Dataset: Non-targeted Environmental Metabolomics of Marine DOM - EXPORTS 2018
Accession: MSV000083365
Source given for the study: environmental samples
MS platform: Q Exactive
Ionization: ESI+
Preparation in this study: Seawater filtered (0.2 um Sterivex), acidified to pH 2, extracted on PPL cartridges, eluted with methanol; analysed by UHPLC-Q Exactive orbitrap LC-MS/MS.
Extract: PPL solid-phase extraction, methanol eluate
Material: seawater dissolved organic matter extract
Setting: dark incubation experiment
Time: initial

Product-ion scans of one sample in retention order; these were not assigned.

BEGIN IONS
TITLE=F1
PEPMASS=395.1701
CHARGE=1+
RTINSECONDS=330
109.065 17
173.096 16
187.112 18
203.107 17
211.111 16
229.122 18
243.138 18
257.117 16
257.153 16
271.132 19
285.148 31
289.143 17
295.134 16
303.159 16
313.143 36
317.138 17
331.154 42
349.165 24
359.148 40
377.114 18
377.159 46
395.168 100
END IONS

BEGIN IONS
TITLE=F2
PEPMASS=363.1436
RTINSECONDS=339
130.104 9
131.107 8
155.071 8
173.081 18
183.117 7
211.113 7
217.106 9
229.122 8
243.137 8
271.133 11
281.154 8
285.112 7
299.128 10
299.164 14
310.241 14
317.138 14
317.176 9
327.122 9
327.159 14
345.134 19
345.171 19
363.142 100
END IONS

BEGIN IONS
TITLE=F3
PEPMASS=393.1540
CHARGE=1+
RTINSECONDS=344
119.086 8
183.117 8
185.096 8
241.123 9
255.138 11
269.120 10
269.152 11
283.133 11
283.169 9
297.149 9
301.143 10
311.127 9
311.164 13
329.138 20
329.175 14
339.159 9
347.149 17
357.133 14
357.169 13
375.140 22
375.186 18
393.152 100
END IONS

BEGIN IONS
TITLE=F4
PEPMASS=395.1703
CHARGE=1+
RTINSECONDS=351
107.086 19
109.065 17
157.101 17
177.091 19
203.107 18
211.111 17
229.122 22
239.143 17
243.138 22
253.122 18
257.153 17
271.132 27
285.149 33
289.143 17
303.159 23
313.144 38
317.139 21
331.154 53
349.164 22
359.149 42
377.159 50
395.168 100
END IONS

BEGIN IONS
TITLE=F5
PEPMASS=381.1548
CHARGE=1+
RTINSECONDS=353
119.086 16
157.101 18
173.096 16
187.112 17
211.112 17
215.107 17
229.122 21
243.138 20
257.117 24
257.153 17
271.133 29
299.128 26
299.164 23
303.123 17
317.138 27
317.175 26
335.148 24
345.133 24
345.170 34
363.140 35
363.183 28
381.152 100
END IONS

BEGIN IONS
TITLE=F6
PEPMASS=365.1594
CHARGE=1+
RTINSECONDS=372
161.096 14
171.117 16
173.096 15
185.132 14
213.127 14
215.128 44
241.123 14
255.138 28
259.131 15
273.149 15
283.138 15
283.167 16
287.128 14
301.144 32
301.180 16
305.138 16
319.154 28
329.138 18
329.175 23
347.149 45
347.186 26
365.157 100
END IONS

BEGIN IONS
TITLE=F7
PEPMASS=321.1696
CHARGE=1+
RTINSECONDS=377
107.086 5
109.065 5
133.101 5
157.101 5
159.117 6
171.117 5
173.097 6
187.112 5
201.127 6
215.143 4
229.123 5
243.138 6
257.117 5
257.154 10
261.149 5
263.125 7
275.128 6
275.164 9
285.149 8
303.123 6
303.159 23
321.168 100
END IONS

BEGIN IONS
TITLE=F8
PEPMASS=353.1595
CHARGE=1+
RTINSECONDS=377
81.070 19
107.086 23
109.065 21
119.086 20
123.080 19
123.117 21
149.096 18
175.112 17
201.128 16
207.138 17
215.108 17
229.122 17
243.138 20
271.136 16
289.144 35
307.154 22
317.138 19
317.174 24
318.178 16
335.149 30
336.151 18
353.156 100
END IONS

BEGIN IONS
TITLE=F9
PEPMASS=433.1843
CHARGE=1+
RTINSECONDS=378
83.049 5
93.070 5
95.049 6
95.086 5
107.086 6
109.065 7
123.081 7
133.101 6
135.080 6
139.076 5
145.101 7
177.091 5
323.165 5
341.174 5
351.158 5
351.196 5
355.154 6
369.170 8
387.181 7
415.173 10
415.214 9
433.188 100
END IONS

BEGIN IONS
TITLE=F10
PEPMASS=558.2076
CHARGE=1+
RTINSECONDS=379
158.097 2
160.112 6
184.112 2
185.119 3
186.128 11
188.144 4
198.128 2
200.143 7
212.144 7
214.159 4
215.167 5
224.144 2
226.159 10
228.175 17
372.253 4
412.285 5
430.295 73
558.207 100
END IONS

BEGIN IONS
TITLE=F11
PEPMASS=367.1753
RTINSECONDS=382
83.049 24
95.049 25
107.086 24
117.091 100
119.085 28
145.101 25
225.127 24
243.139 32
257.154 34
261.148 28
271.132 25
285.148 42
289.144 33
303.159 53
307.153 32
313.144 24
321.170 34
331.154 48
332.157 38
349.164 62
350.167 24
367.172 95
END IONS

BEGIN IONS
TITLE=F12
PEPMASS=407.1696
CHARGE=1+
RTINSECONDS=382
109.065 8
119.086 8
121.101 8
161.096 7
173.096 8
187.112 8
255.138 8
269.154 8
283.133 9
283.169 7
325.179 10
329.139 8
343.154 14
343.190 9
345.168 7
361.165 11
371.149 9
371.185 7
375.143 9
389.155 20
389.203 16
407.168 100
END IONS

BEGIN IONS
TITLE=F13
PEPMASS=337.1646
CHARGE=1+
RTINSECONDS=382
119.085 11
157.101 12
159.117 14
171.118 11
173.096 10
185.132 12
189.127 10
213.128 10
217.122 10
227.143 12
231.138 16
245.153 17
255.138 15
259.133 17
273.149 30
277.143 12
291.159 20
301.143 26
319.154 46
319.190 10
320.157 12
337.163 100
END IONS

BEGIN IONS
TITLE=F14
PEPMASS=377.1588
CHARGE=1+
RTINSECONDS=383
95.049 5
107.086 7
157.101 6
197.132 6
211.112 5
243.138 5
253.122 6
257.154 5
267.138 6
271.133 7
285.149 8
295.169 7
299.128 5
299.165 5
313.143 11
313.180 7
331.155 11
341.138 8
341.175 6
359.147 16
359.188 12
377.157 100
END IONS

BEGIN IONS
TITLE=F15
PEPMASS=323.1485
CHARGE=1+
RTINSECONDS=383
109.065 8
119.086 10
153.091 15
157.101 8
175.112 8
187.112 9
209.079 9
217.123 10
231.138 11
235.132 8
241.123 8
245.117 10
245.154 8
259.133 18
259.169 16
265.105 8
277.144 13
287.128 10
287.164 13
305.138 20
305.175 23
323.147 100
END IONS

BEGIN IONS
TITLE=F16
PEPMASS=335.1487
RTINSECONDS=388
93.070 7
145.101 8
157.102 8
159.117 8
171.117 8
173.096 8
183.117 8
185.133 7
187.111 8
215.107 9
229.123 11
243.138 14
253.160 7
271.133 14
271.167 11
289.144 16
289.179 11
299.128 7
299.164 12
317.138 20
317.175 19
335.147 100
END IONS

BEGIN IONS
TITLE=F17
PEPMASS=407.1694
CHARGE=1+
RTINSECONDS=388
81.070 8
105.070 8
119.086 10
121.101 8
145.101 10
147.081 8
157.101 10
241.123 9
255.139 8
283.133 8
297.148 12
315.159 10
325.144 8
343.154 14
343.191 9
345.168 8
347.150 8
361.164 11
371.148 11
389.155 20
389.202 17
407.167 100
END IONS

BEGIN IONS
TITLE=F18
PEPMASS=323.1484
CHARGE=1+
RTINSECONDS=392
119.086 8
121.101 8
123.080 11
133.101 8
157.102 9
159.117 11
171.117 8
175.112 9
203.106 10
217.123 14
231.138 12
245.118 9
245.154 8
259.133 17
259.170 13
263.127 10
265.105 11
277.143 13
287.164 12
305.138 24
305.175 23
323.147 100
END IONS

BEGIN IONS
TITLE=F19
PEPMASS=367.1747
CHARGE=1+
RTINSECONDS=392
119.086 13
123.080 11
145.102 13
157.101 12
159.117 14
187.112 12
215.107 12
229.122 11
237.110 21
243.138 14
257.153 12
271.133 12
285.148 18
289.143 13
293.137 12
303.159 26
307.154 13
321.171 12
331.153 23
349.164 29
350.166 16
367.173 100
END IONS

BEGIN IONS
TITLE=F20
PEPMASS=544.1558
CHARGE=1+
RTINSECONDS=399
81.070 5
83.049 5
95.049 6
95.085 5
109.065 6
123.117 6
137.098 5
140.069 5
140.107 10
145.101 7
149.095 5
179.108 5
181.084 5
198.128 13
200.143 12
214.158 6
228.175 8
261.155 5
300.764 5
326.254 5
416.243 6
544.154 100
END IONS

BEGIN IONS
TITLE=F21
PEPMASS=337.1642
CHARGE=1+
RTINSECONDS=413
109.065 10
119.085 10
123.080 12
157.101 13
159.117 13
171.117 15
173.133 12
191.107 11
203.106 13
217.123 12
231.138 15
245.155 25
255.138 12
259.133 19
273.148 32
273.184 12
277.142 14
291.159 22
301.143 20
319.154 43
319.191 16
337.162 100
END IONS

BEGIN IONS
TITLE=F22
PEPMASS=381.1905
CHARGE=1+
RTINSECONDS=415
97.065 17
109.065 17
123.042 16
133.101 17
135.080 17
157.101 18
161.096 18
163.075 18
177.091 16
209.079 32
257.154 26
271.169 20
299.162 27
303.158 21
317.174 30
321.168 18
327.159 18
345.167 29
346.173 21
363.181 40
364.182 27
381.194 100
END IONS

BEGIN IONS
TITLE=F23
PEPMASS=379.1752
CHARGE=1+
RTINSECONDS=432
83.049 10
93.070 11
97.065 9
107.086 9
119.085 9
121.101 12
123.081 12
133.101 9
159.117 9
171.117 9
173.096 9
227.143 9
269.154 15
297.148 11
301.143 9
315.158 16
319.154 17
333.169 15
343.152 15
361.164 24
361.202 13
379.173 100
END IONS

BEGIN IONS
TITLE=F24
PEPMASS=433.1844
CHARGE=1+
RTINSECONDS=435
81.070 6
85.065 7
95.049 9
95.086 8
97.065 9
109.065 9
119.085 7
121.101 7
123.042 10
123.081 8
135.080 6
145.101 7
147.080 6
171.080 6
173.096 6
179.106 7
197.078 7
229.123 6
369.167 8
397.203 8
415.173 12
433.179 100
END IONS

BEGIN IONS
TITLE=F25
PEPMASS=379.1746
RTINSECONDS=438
93.070 11
107.086 13
109.101 11
121.101 15
135.081 13
157.101 11
173.096 10
175.111 10
213.127 11
255.137 16
269.153 12
273.149 13
297.147 13
301.143 13
315.158 16
319.153 13
333.169 15
343.153 15
361.164 26
361.202 11
362.166 12
379.172 100
END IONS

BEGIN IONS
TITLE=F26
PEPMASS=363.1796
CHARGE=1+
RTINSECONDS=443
95.086 7
119.085 7
133.101 7
137.096 7
157.101 8
159.117 7
171.117 8
187.112 9
199.112 8
239.143 7
243.138 9
257.154 8
271.169 11
281.153 9
285.149 9
299.164 19
303.158 6
317.174 16
327.156 15
345.169 25
345.207 8
363.178 100
END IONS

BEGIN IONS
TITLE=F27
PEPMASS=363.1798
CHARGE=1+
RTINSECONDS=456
93.070 9
97.065 10
109.065 9
119.086 9
121.101 10
133.101 12
135.081 9
145.101 9
159.117 9
161.096 9
175.112 11
197.133 8
239.143 9
271.169 10
299.164 20
303.159 9
317.175 19
327.158 15
327.194 9
345.169 27
345.207 9
363.178 100
END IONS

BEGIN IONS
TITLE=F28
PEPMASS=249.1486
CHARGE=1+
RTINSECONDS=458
95.049 100
107.086 14
109.101 18
111.080 14
119.085 27
133.101 14
145.101 18
147.081 24
161.096 18
161.133 15
165.055 15
165.091 17
171.117 13
175.112 17
185.133 15
189.092 15
189.128 27
203.106 19
203.143 35
207.137 17
231.102 17
231.138 34
END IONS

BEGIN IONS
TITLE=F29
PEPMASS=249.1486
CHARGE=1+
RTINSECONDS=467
105.070 6
107.086 9
111.044 9
119.085 7
121.101 13
123.044 7
137.060 37
143.086 5
145.101 6
147.117 5
151.075 30
161.096 6
175.075 5
175.111 6
185.132 7
189.091 21
189.128 9
203.107 5
203.143 10
231.101 5
231.138 45
249.152 100
END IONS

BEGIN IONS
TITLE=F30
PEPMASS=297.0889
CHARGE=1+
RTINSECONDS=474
91.055 17
93.070 19
95.085 22
97.065 15
107.086 15
109.065 19
119.086 19
121.101 14
123.081 23
131.086 17
135.080 16
143.086 19
157.101 15
159.117 21
169.101 19
215.107 15
219.139 17
223.094 21
234.158 15
279.159 16
280.163 22
297.089 100
END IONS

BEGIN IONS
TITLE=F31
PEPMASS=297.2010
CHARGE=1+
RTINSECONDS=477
88.039 10
88.102 12
89.042 25
89.106 17
114.109 39
115.112 33
132.120 91
133.123 85
146.099 12
147.075 18
147.102 11
147.139 9
148.078 22
155.135 16
157.087 27
158.090 19
191.156 49
192.159 19
199.152 13
217.163 31
235.173 100
236.177 15
END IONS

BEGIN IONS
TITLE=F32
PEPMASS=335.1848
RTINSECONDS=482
85.065 14
95.085 9
97.028 12
97.065 12
109.065 9
121.101 9
123.080 18
133.101 10
145.101 9
149.060 9
157.101 9
159.117 10
171.117 8
233.117 25
257.154 9
271.169 15
277.142 9
289.179 12
299.164 16
317.174 18
317.210 10
335.184 100
END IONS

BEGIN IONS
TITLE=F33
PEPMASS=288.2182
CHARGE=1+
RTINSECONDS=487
93.070 5
95.086 8
97.065 11
99.044 7
101.060 5
107.086 9
109.101 9
111.081 9
113.060 12
119.086 6
121.101 8
123.081 10
125.097 6
149.133 7
189.163 6
217.159 9
225.186 10
235.170 8
253.181 10
270.189 8
271.191 8
288.219 100
END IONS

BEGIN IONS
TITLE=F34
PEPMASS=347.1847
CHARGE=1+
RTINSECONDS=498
93.070 5
95.086 5
97.065 5
99.044 5
107.086 5
109.101 5
119.086 4
121.101 4
123.080 4
137.096 5
145.101 5
159.117 5
163.075 4
171.118 5
215.107 4
259.168 4
283.170 9
287.165 4
301.181 7
311.165 6
329.175 13
347.183 100
END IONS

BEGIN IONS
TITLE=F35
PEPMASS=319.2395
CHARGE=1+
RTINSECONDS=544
84.080 63
85.083 55
95.086 55
97.065 83
101.060 80
107.085 58
109.065 76
109.101 70
113.060 62
114.081 55
119.086 64
121.102 76
123.080 92
133.101 67
141.073 71
142.077 75
157.102 65
255.173 57
273.148 58
273.185 54
301.180 100
302.184 70
END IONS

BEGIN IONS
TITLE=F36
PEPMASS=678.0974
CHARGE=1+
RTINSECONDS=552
87.090 5
97.065 5
100.094 3
114.073 4
116.088 8
127.112 3
156.111 7
157.115 6
171.131 4
172.133 5
212.931 3
286.037 4
289.181 6
404.263 34
422.273 100
468.254 4
522.036 4
550.184 24
585.232 4
585.324 4
605.269 4
678.094 7
END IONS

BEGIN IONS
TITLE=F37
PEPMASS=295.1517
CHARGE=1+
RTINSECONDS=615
87.090 7
90.977 35
114.109 13
115.112 11
116.061 8
117.064 12
123.042 16
144.083 100
145.087 80
158.964 15
179.068 18
187.188 9
195.099 19
198.176 16
216.187 20
227.174 15
234.197 11
237.110 43
245.185 9
263.196 58
281.206 69
295.152 42
END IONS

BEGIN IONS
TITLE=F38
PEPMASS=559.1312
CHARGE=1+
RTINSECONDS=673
123.042 100
137.057 33
179.105 11
181.083 29
193.083 19
195.100 20
197.078 37
209.078 12
223.094 23
237.109 19
283.115 14
295.150 19
354.828 11
499.376 19
501.385 13
549.442 12
559.127 42
END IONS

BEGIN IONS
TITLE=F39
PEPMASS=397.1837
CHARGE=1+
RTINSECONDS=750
121.063 12
123.042 49
123.080 5
137.057 16
163.072 6
177.089 7
179.068 10
179.103 6
181.084 8
193.084 26
195.098 7
207.099 18
209.079 100
223.095 9
237.110 51
239.088 6
253.104 6
265.103 6
267.120 23
323.146 12
365.156 5
397.181 83
END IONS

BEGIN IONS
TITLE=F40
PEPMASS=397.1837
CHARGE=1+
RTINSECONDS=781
121.062 14
123.042 70
137.058 24
163.072 7
177.089 11
179.067 9
181.084 12
193.084 34
195.099 9
207.099 21
209.079 99
223.093 7
225.072 7
235.130 6
237.110 56
251.125 6
265.103 8
267.120 31
309.166 6
323.147 12
365.156 8
397.181 100
END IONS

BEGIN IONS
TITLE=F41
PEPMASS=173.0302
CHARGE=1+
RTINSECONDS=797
90.903 5
97.008 2
99.003 10
122.019 59
131.930 4
132.004 18
149.940 15
150.014 100
173.030 3
END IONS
